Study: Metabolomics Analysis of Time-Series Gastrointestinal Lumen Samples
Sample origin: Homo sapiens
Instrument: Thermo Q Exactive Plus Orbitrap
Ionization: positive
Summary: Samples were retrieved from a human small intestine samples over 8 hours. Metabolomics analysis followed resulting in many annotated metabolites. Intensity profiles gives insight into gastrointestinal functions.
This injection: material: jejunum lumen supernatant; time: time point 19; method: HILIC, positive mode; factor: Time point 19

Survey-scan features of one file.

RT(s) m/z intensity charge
452 276.1351 2.6e5 -
452 70.0654 7.0e5 -
452 200.9888 4.7e5 -
452 150.0587 2.7e5 -
452 141.0741 1.8e5 -
452 258.9476 1.4e5 -
453 102.1280 1.8e6 -
453 163.1333 7.7e5 -
453 141.0823 4.8e5 -
453 157.1027 3.1e5 -
453 88.0759 2.1e6 -
453 202.0731 6.3e5 -
453 112.1033 2.1e5 -
453 270.0607 1.5e5 -
454 83.0606 5.6e5 -
454 95.0494 3.9e5 -
454 72.0810 8.3e5 -
454 90.9769 4.4e5 -
454 118.0654 1.7e6 -
454 100.1123 7.0e5 -
454 237.1241 6.2e5 -
454 267.1348 1.6e5 -
455 117.1389 6.3e5 -
455 87.0919 3.4e5 -
455 214.1128 1.5e5 -
455 126.0553 1.4e5 -
456 72.0810 8.3e5 -
456 80.0496 1.9e5 -
457 88.0759 2.1e6 -
457 90.9769 5.8e5 -
457 214.0711 1.8e5 -
457 74.0942 3.6e5 -
457 255.0987 1.3e5 -
458 70.0654 1.2e6 -
458 214.0307 4.3e5 -
458 381.8705 1.9e5 -
458 194.1182 1.9e6 -
458 214.1450 3.9e5 -
459 88.1123 6.7e5 -
459 118.0654 1.8e6 -
460 88.0759 2.0e6 -
461 115.1234 1.6e6 -
461 70.0654 1.7e6 -
462 271.0756 8.2e5 1
462 293.0575 3.8e5 -
462 196.1743 2.0e5 -
462 315.0395 1.6e5 -
463 80.0496 1.9e5 -
464 216.9234 2.8e5 -
465 88.1123 7.5e5 -
465 90.9769 7.2e5 -
465 117.1389 9.9e5 -
465 158.0677 1.9e5 -
466 118.0654 1.5e6 -
466 118.1229 2.6e5 -
466 203.1395 2.8e5 -
466 69.0450 2.3e5 -
466 88.0759 2.1e6 -
466 214.1482 4.5e5 -
467 180.0496 8.9e5 -
467 156.1500 5.1e5 -
468 122.1085 9.3e5 -
469 64.0161 1.8e6 -
469 102.1280 1.7e6 -
469 72.0810 1.1e6 -
469 838.8409 7.6e5 -
469 77.1092 7.3e5 1
469 74.0848 4.5e5 -
469 189.1250 3.2e5 -
469 499.9055 1.3e5 -
469 873.3351 1.3e5 -
469 116.0709 8.8e5 -
469 668.8715 2.9e5 -
469 158.1656 1.4e5 -
470 182.0819 2.4e5 -
470 125.1305 2.1e5 -
470 260.1612 2.1e5 -
470 600.8835 1.9e5 -
470 363.9306 1.6e5 1
470 164.1255 1.6e5 -
470 104.0708 1.3e5 -
470 140.0686 5.5e5 -
471 162.1129 1.9e6 1
471 127.1402 4.6e5 -
471 736.8587 3.9e5 -
471 166.1287 2.2e5 -
471 146.1181 1.7e5 -
471 431.9182 1.6e5 -
471 218.1520 4.6e5 -
471 173.0789 3.9e5 -
471 220.1678 2.5e5 -
472 294.9398 1.9e6 1
472 165.1401 3.9e5 -
472 167.1357 3.5e5 -
472 165.1719 2.6e5 -
472 238.0883 2.3e5 -
472 170.1007 1.5e6 -
472 77.0387 1.2e6 -
472 167.0788 5.4e5 -
472 306.0760 4.4e5 -
